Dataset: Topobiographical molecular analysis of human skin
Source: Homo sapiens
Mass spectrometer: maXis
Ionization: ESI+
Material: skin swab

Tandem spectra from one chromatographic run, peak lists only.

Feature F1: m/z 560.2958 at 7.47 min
main peaks (> 15 %):
142.9342, 243.1081, 312.2973, 411.3027, 435.3739, 479.3363, 479.3930, 480.4217, 481.4243, 560.2927
other peaks (≤ 15 %):
107.0022, 117.0914, 149.0188, 163.0737, 178.1131, 178.8382, 184.8867, 189.0678, 199.0918, 199.1272, 213.1058, 221.0762, 239.0970, 246.2335, 263.2394, 283.1803, 303.2318, 337.1114, 347.2534, 439.3378, 480.3416, 498.4157, 522.3679, 523.3089, 535.1732, 549.3445

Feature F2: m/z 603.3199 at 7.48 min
main peaks (> 15 %):
524.4483, 603.3148
other peaks (≤ 15 %):
99.1200, 133.0851, 142.9376, 151.0299, 166.0988, 175.1407, 177.1113, 193.1109, 210.1154, 221.0734, 232.1978, 239.0857, 243.1134, 265.0993, 265.1689, 276.1585, 285.1209, 298.1648, 309.1993, 310.2875, 311.2829, 336.7554, 363.2144, 363.9651, 402.2967, 436.3829, 479.3373, 483.3693, 499.3617, 518.6895, 525.4636, 568.3083, 601.3555, 601.4463

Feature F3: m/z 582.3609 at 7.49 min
main peaks (> 15 %):
457.3475, 501.3751, 502.3749
other peaks (≤ 15 %):
95.0863, 111.0774, 121.0980, 133.0859, 165.0602, 198.9562, 352.9365, 353.2914, 458.3472, 459.3493, 498.4192, 499.4372, 501.5305, 502.1737, 503.3835, 504.3819, 553.4298, 569.3089, 580.3939

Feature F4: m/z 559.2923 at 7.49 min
main peaks (> 15 %):
142.9392, 283.1802, 479.3909, 480.4171, 559.2864
other peaks (≤ 15 %):
107.0886, 115.0708, 123.0839, 133.0846, 142.0888, 175.1330, 177.1079, 197.2185, 199.1217, 219.0884, 237.0673, 265.1703, 282.9530, 329.2958, 329.3249, 337.2043, 347.2426, 389.7667, 391.2794, 411.2950, 435.3716, 439.3414, 440.3519, 455.3277, 479.3124, 479.4356, 481.4010, 499.1176, 515.2657, 526.3792, 536.7062

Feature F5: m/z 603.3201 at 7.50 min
main peaks (> 15 %):
603.3135
other peaks (≤ 15 %):
95.0844, 142.9389, 151.0391, 221.0793, 222.0855, 225.1149, 239.0850, 241.0974, 258.2379, 265.0944, 268.1362, 270.1683, 287.1488, 303.2254, 309.2727, 310.1194, 325.1995, 329.3068, 337.1459, 345.0625, 347.1597, 348.2496, 391.9246, 479.3342, 479.3918, 483.3646, 484.3731, 503.6985, 516.0259, 520.8244, 524.4498, 525.4531, 526.4456, 570.3197, 600.2941

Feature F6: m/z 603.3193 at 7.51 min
main peaks (> 15 %):
603.3141
other peaks (≤ 15 %):
101.0932, 107.0104, 133.0859, 142.9373, 149.0689, 195.0637, 198.2249, 209.1224, 221.1414, 239.0821, 243.1547, 265.1021, 265.1591, 273.1798, 294.8441, 347.2560, 365.1306, 367.2877, 373.2250, 435.2942, 439.3450, 440.3332, 483.3590, 483.4214, 499.3641, 500.3629, 520.8017, 523.3546, 523.4168, 524.3786, 524.4524, 525.4532, 526.4552, 567.5123, 601.2997

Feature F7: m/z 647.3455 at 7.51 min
main peaks (> 15 %):
527.3902, 647.3401
other peaks (≤ 15 %):
102.0651, 142.9348, 151.0349, 177.1104, 193.0416, 195.0600, 237.0611, 238.0816, 239.0881, 243.1733, 265.0988, 287.1389, 287.1893, 296.9713, 303.2293, 307.7153, 309.1288, 337.1096, 348.2556, 355.2297, 362.9417, 391.2833, 444.9427, 524.4531, 525.2759, 525.4512, 528.4005, 543.3873, 560.3219, 567.3901, 567.4934, 568.4805, 624.4637, 645.4442

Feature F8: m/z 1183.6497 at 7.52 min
main peaks (> 15 %):
603.3134, 604.3190, 1183.6376
other peaks (≤ 15 %):
501.3733, 605.3053, 605.3328, 606.3192, 621.2980, 647.3406, 648.3424, 753.1819, 1011.2739, 1133.5667, 1158.7626

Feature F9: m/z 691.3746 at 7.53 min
main peaks (> 15 %):
571.4128, 572.4172, 691.3655
other peaks (≤ 15 %):
185.1139, 195.8082, 217.0976, 221.0718, 243.1108, 251.1685, 257.1303, 265.1849, 326.0173, 329.2020, 391.2848, 391.6883, 437.3093, 523.3521, 527.3931, 528.4016, 545.3954, 568.4574, 569.4746, 573.4235, 587.4067, 589.4294, 594.7816, 603.3170, 604.3218, 611.3865, 611.5144, 612.4980, 654.0745, 672.5333

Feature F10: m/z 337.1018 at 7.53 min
main peaks (> 15 %):
337.1022
other peaks (≤ 15 %):
335.1248, 335.1737, 335.2392

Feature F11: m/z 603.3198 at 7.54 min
main peaks (> 15 %):
177.1102, 327.2017, 523.4201, 524.4288, 603.3124
other peaks (≤ 15 %):
107.0050, 133.0853, 142.9377, 161.1143, 175.0880, 191.0990, 215.1452, 221.0689, 221.1341, 235.7893, 239.0854, 257.0506, 283.1669, 285.2856, 287.1420, 330.2996, 347.2632, 358.1245, 361.0955, 366.1301, 391.3460, 417.1011, 453.1833, 479.3892, 480.3269, 483.3662, 499.3553, 500.3593, 521.3484, 525.4420, 553.8506

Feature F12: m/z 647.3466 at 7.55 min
main peaks (> 15 %):
527.3922, 647.3387
other peaks (≤ 15 %):
124.0828, 142.9368, 151.0319, 166.0910, 177.1167, 188.1039, 199.0906, 200.0877, 210.1123, 221.1362, 239.0849, 246.2302, 248.1933, 265.0987, 283.1125, 309.1234, 329.1802, 337.1032, 371.2683, 386.9688, 435.3012, 484.3727, 528.3936, 529.3926, 530.3891, 543.3770, 544.3915, 545.3882, 567.3807, 567.4471, 568.4672, 569.4775, 601.9498, 609.4384

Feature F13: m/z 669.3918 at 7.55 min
main peaks (> 15 %):
545.4014, 546.4050, 589.4278, 590.4280
other peaks (≤ 15 %):
149.0250, 195.0104, 205.1021, 283.2603, 324.2891, 373.9816, 386.3902, 441.2385, 442.8687, 457.2807, 499.0948, 538.1344, 567.4507, 569.4458, 569.4785, 570.4690, 584.4692, 585.4714, 586.4729, 587.4828, 589.2617, 591.4371, 592.4326, 620.2917, 623.4399, 637.3369, 653.4539, 667.3131

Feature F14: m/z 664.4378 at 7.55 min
main peaks (> 15 %):
567.4449, 569.4837, 584.4709, 585.4709, 586.4766, 589.4279
other peaks (≤ 15 %):
117.0875, 124.9880, 128.9487, 155.1420, 159.1044, 177.1088, 254.1389, 265.1621, 288.1871, 333.7591, 358.2632, 379.2289, 381.2021, 535.0809, 568.4659, 581.3424, 583.4871, 585.6957, 631.0334, 644.6053, 661.4830, 662.3038, 662.5292, 662.6903

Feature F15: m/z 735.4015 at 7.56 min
main peaks (> 15 %):
615.4420, 616.4545, 735.3906
other peaks (≤ 15 %):
141.1092, 142.9363, 151.0316, 173.1517, 177.1194, 195.0604, 221.1352, 224.1314, 227.1267, 233.1751, 265.1013, 266.2250, 283.1199, 283.2604, 291.2225, 310.1296, 311.1773, 327.1489, 330.9139, 337.1027, 415.2594, 435.3032, 495.1540, 507.1262, 521.9678, 613.2950, 613.4822, 634.4599, 635.4569, 647.3409, 648.8068, 655.4490, 733.5284

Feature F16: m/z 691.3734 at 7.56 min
main peaks (> 15 %):
571.4171, 691.3658
other peaks (≤ 15 %):
142.9368, 191.7756, 195.0627, 199.1271, 212.9838, 221.0732, 239.0830, 253.1068, 255.1606, 265.1026, 265.1589, 269.1461, 285.2717, 294.2603, 295.6808, 353.1453, 391.2760, 411.3106, 414.0166, 415.2392, 435.3085, 479.3293, 483.3624, 527.3896, 572.4211, 573.4172, 574.4174, 589.4232, 590.4358, 591.4345, 601.4280, 608.4304, 611.4765, 612.4727

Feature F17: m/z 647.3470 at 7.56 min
main peaks (> 15 %):
527.3948, 567.4414, 647.3409
other peaks (≤ 15 %):
104.9900, 107.0042, 131.0728, 151.0324, 170.0862, 178.1236, 193.1160, 195.0614, 196.0641, 221.1358, 237.0762, 239.0835, 253.1036, 265.1653, 283.1157, 301.0380, 310.1927, 332.1919, 337.1036, 338.1066, 371.2318, 375.2092, 452.8318, 484.1119, 528.3924, 529.3882, 543.3806, 553.4339, 568.4711, 569.4754, 633.6932, 642.0235, 643.8635

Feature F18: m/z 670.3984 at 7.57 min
main peaks (> 15 %):
589.4268, 590.4316
other peaks (≤ 15 %):
105.0715, 155.9876, 256.2192, 283.2651, 287.8633, 427.2356, 545.3996, 545.5717, 568.4388, 582.0494, 585.4792, 586.4848, 587.4792, 591.4282, 591.4935, 596.3145, 631.4481, 653.4664, 655.4935

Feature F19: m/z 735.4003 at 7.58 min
main peaks (> 15 %):
615.4439, 735.3935
other peaks (≤ 15 %):
112.0454, 116.1546, 133.0854, 142.9384, 173.1515, 175.1338, 231.1940, 233.1741, 239.0825, 243.1162, 266.0987, 283.1176, 284.2553, 307.2689, 309.1269, 318.2349, 328.1531, 331.1768, 391.2825, 415.1924, 435.3093, 527.3798, 571.4140, 612.5027, 616.4446, 617.4459, 633.4531, 634.4578, 635.4568, 636.4521, 647.3321, 655.4995, 656.4930, 733.5105

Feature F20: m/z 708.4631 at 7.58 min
main peaks (> 15 %):
365.1319, 628.4982, 629.4979, 633.4587
other peaks (≤ 15 %):
146.0932, 177.1142, 230.1451, 241.2208, 293.1905, 366.1326, 485.2457, 554.3700, 568.9006, 589.4261, 611.4720, 612.4822, 612.4993, 613.5181, 630.5118, 631.4439, 631.4965, 705.3974

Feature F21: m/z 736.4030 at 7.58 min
main peaks (> 15 %):
615.4429, 616.4463, 736.3947
other peaks (≤ 15 %):
115.1134, 142.9361, 149.0202, 173.1571, 175.0906, 175.1262, 177.0480, 195.0594, 217.1122, 221.0762, 239.0828, 240.0797, 283.1064, 285.2867, 287.1429, 291.2261, 309.1250, 310.1367, 391.2764, 428.0252, 435.3011, 500.3751, 527.3897, 539.1755, 571.4277, 572.4221, 612.4045, 617.3592, 617.4608, 632.4479, 634.4626, 655.5046, 656.5045

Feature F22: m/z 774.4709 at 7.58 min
main peaks (> 15 %):
659.4688, 677.4805, 678.4845
other peaks (≤ 15 %):
117.0907, 133.0858, 152.1160, 188.1013, 221.1324, 233.0698, 283.1065, 313.1798, 315.2238, 334.8934, 359.1599, 463.3038, 548.3664, 571.4019, 587.4005, 637.2519, 672.5207, 673.5229, 674.5013, 674.5354, 676.9798, 678.1028, 678.1570, 679.4879, 680.4956, 691.3658, 694.4504, 695.4841, 698.5180, 699.5216, 757.4248, 771.3321, 774.4732

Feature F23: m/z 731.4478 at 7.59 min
main peaks (> 15 %):
615.4413, 633.4537, 634.4553
other peaks (≤ 15 %):
111.1213, 115.0750, 115.1113, 173.1534, 174.1579, 175.1248, 188.1040, 193.0443, 199.0879, 209.0389, 221.0806, 221.1353, 233.1776, 239.0845, 243.1236, 251.0771, 256.9996, 265.1050, 287.1490, 344.3277, 349.2576, 367.2684, 439.3364, 489.2525, 567.4031, 571.4164, 572.4390, 615.5327, 616.4450, 635.4550, 655.4976, 713.5443, 713.9086

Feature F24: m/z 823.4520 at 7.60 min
main peaks (> 15 %):
703.4963, 704.5026, 722.5044, 823.4463
other peaks (≤ 15 %):
143.1048, 173.1520, 175.1336, 233.1772, 239.0813, 283.1133, 289.0655, 289.2413, 337.7630, 349.2520, 354.1512, 365.1189, 435.3079, 451.0611, 479.1468, 493.7308, 547.3660, 562.9366, 615.4548, 655.3820, 659.4563, 691.3664, 701.5521, 702.3645, 705.4925, 711.5486, 721.5071, 721.5280, 723.5120, 724.5161, 735.3870, 747.3328

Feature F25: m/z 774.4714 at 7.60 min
main peaks (> 15 %):
677.4808, 678.4839
other peaks (≤ 15 %):
175.1143, 198.1801, 216.8282, 239.0765, 250.1015, 251.0709, 267.2545, 271.1920, 303.1132, 343.2661, 389.7705, 429.2725, 433.4968, 463.1712, 533.2984, 649.4194, 659.4724, 672.5134, 673.5238, 674.5323, 675.9716, 677.6578, 679.4839, 680.4912, 691.3692, 693.4622, 746.0616, 758.4178, 772.7404

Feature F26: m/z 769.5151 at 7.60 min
main peaks (> 15 %):
672.5237, 673.5308, 674.5288, 677.4813
other peaks (≤ 15 %):
203.0658, 207.0430, 233.0638, 249.2125, 257.1973, 301.1727, 337.2005, 413.0425, 455.2426, 517.3436, 633.4510, 655.5041, 666.8737, 672.4498, 678.4892, 693.4462, 715.1682, 767.9472

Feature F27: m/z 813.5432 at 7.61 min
main peaks (> 15 %):
716.5486, 717.5583, 721.5085
other peaks (≤ 15 %):
97.0965, 115.1198, 133.0835, 173.1100, 233.0799, 316.2342, 325.0703, 365.1279, 397.2520, 419.2416, 443.2540, 618.7136, 718.5588, 721.7924, 722.4282, 722.5154, 731.3960, 737.4749, 796.5147, 809.5081

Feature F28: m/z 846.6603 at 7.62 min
main peaks (> 15 %):
173.1512, 846.6533
other peaks (≤ 15 %):
100.0881, 115.1084, 129.0954, 175.1272, 175.1483, 214.1604, 231.1889, 232.1961, 233.1800, 289.2396, 307.2441, 389.8485, 418.2302, 463.2648, 505.3500, 507.2827, 521.4055, 525.2385, 548.9479, 660.5115, 717.5478, 721.5019, 722.4994, 745.5752, 746.5952, 751.5446, 765.5392, 766.5428, 779.4149, 829.6208, 830.6296, 831.4662, 843.5920, 844.0828

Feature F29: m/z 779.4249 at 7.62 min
main peaks (> 15 %):
659.4686, 779.4176
other peaks (≤ 15 %):
151.0364, 160.9832, 177.1087, 195.0770, 235.1971, 249.1369, 284.1176, 302.0597, 327.1390, 339.2953, 353.1712, 365.1467, 435.3139, 439.3067, 441.2195, 483.3551, 543.3954, 615.4497, 656.5368, 660.4746, 661.4753, 677.4761, 678.4807, 679.4803, 680.4830, 686.5543, 699.4526, 699.5207, 719.5178, 756.5127, 777.5214

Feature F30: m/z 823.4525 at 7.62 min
main peaks (> 15 %):
703.4920, 722.5059, 723.5143, 823.4451
other peaks (≤ 15 %):
117.0918, 170.1017, 173.1496, 195.0575, 231.1956, 257.7329, 291.2239, 309.1184, 342.2866, 365.1298, 368.2708, 447.2809, 485.2503, 509.2549, 517.4351, 528.5334, 607.3810, 659.4781, 701.5546, 704.4918, 721.5042, 724.5089, 735.3830, 743.5461, 744.5450, 745.5515, 771.4930, 773.4048, 821.5266

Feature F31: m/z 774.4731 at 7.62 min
main peaks (> 15 %):
677.4803, 678.4823
other peaks (≤ 15 %):
109.1059, 227.1895, 337.1089, 357.1954, 360.2191, 383.3282, 441.2477, 459.2766, 485.2538, 615.4285, 659.4680, 672.5313, 673.5233, 674.5359, 675.4074, 677.5617, 679.4943, 680.4928, 691.4916, 695.4543, 759.4490

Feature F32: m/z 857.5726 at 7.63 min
main peaks (> 15 %):
441.2224, 760.5770, 761.5746, 765.5314, 766.5336
other peaks (≤ 15 %):
133.0928, 143.1094, 173.1158, 243.1791, 419.2350, 441.0336, 442.2317, 443.2202, 461.3625, 463.2667, 486.2574, 530.7389, 648.9401, 757.5137, 758.5310, 759.5199, 762.5876, 781.4240, 782.5186, 840.5408, 853.6201, 854.4134, 854.6061, 855.6854

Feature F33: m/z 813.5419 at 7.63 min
main peaks (> 15 %):
486.2491, 716.5516, 717.5586, 721.5060
other peaks (≤ 15 %):
115.1154, 131.0681, 133.0848, 159.1545, 177.1140, 221.1469, 273.1662, 334.3307, 334.8822, 339.2799, 340.2908, 392.2271, 397.2577, 404.3523, 405.2924, 414.2960, 419.2608, 441.2304, 445.1223, 457.1879, 485.2539, 648.4216, 699.5364, 713.5413, 718.5497, 719.5778, 722.5029, 727.3519, 737.4860, 794.0091, 796.5096, 811.5478

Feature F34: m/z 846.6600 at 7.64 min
main peaks (> 15 %):
846.6508
other peaks (≤ 15 %):
101.0934, 115.1118, 125.9902, 159.1401, 173.1529, 176.1418, 231.1940, 232.1979, 233.1743, 235.1943, 289.2365, 290.2382, 291.2126, 315.1884, 339.2846, 347.2744, 349.8837, 419.2404, 421.2610, 429.6595, 435.2023, 454.2163, 463.3541, 465.3330, 479.8474, 522.3404, 580.4293, 721.4972, 751.5106, 765.5361, 767.5225, 829.6216, 830.6385, 843.6050, 844.0590

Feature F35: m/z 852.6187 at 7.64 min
main peaks (> 15 %):
441.2264, 852.6078
other peaks (≤ 15 %):
139.0643, 142.9312, 173.1614, 188.0767, 216.1640, 246.1803, 285.2101, 290.2395, 332.2181, 339.2870, 340.2867, 357.2482, 391.2711, 397.2637, 410.1784, 419.2409, 420.2480, 435.2215, 442.2260, 443.2256, 461.3500, 475.2010, 501.3359, 505.3257, 601.4268, 626.5864, 753.5209, 754.5349, 757.5079, 758.5344, 760.5807, 848.6564, 849.6522, 850.6701

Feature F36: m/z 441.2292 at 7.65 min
main peaks (> 15 %):
441.2238
other peaks (≤ 15 %):
131.9735, 134.1039, 151.0940, 167.1459, 170.0060, 183.1150, 213.0450, 244.0888, 301.0935, 310.1544, 313.2011, 324.1033, 340.2884, 341.2853, 357.1810, 358.1774, 361.3247, 392.2080, 394.7597, 407.2447, 416.1882, 423.3042, 439.3142

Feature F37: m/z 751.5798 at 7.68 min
main peaks (> 15 %):
115.1082, 173.1493, 311.3002, 441.2178, 743.0685, 751.5753
other peaks (≤ 15 %):
101.0592, 116.1139, 117.0878, 133.0858, 145.1240, 181.1535, 189.1498, 217.1796, 231.1858, 233.1711, 234.1765, 249.2187, 329.1190, 337.1119, 349.1924, 355.2564, 365.1405, 366.1390, 602.4623, 616.6727, 643.2232, 743.5580, 746.0397, 749.5031, 749.7641

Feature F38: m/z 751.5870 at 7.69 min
main peaks (> 15 %):
115.0750, 115.1137, 117.0899, 145.1192, 159.1329, 173.1526, 174.1552, 181.1481, 204.9485, 234.1740, 269.7206, 328.2575, 337.1093, 365.1324, 371.2493, 373.2747, 385.8022, 437.1928, 441.2226, 485.3552, 510.8853, 530.2266, 547.8450, 576.0503, 655.3869, 679.4495, 720.8098, 731.1055, 737.1604, 743.5655, 743.9016, 748.4963

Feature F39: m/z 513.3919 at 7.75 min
main peaks (> 15 %):
504.8721, 505.3720, 507.3478, 507.8557, 513.3857
other peaks (≤ 15 %):
102.0670, 117.0898, 133.0835, 134.0923, 177.1035, 195.1160, 219.9484, 244.1507, 250.9039, 265.1692, 274.1894, 295.6979, 318.1994, 322.2695, 342.2832, 363.7865, 370.7323, 392.7506, 393.2085, 393.2519, 443.3334, 476.0965, 483.8715, 497.3598, 501.3450, 502.8686, 505.8802, 506.3837, 508.3477, 510.3314, 510.4231

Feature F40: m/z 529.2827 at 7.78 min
main peaks (> 15 %):
529.2750
other peaks (≤ 15 %):
112.0895, 142.9351, 177.1247, 203.1252, 219.1176, 232.1278, 262.9619, 365.1338, 366.1412, 385.1913, 426.3238, 450.4193, 451.4255
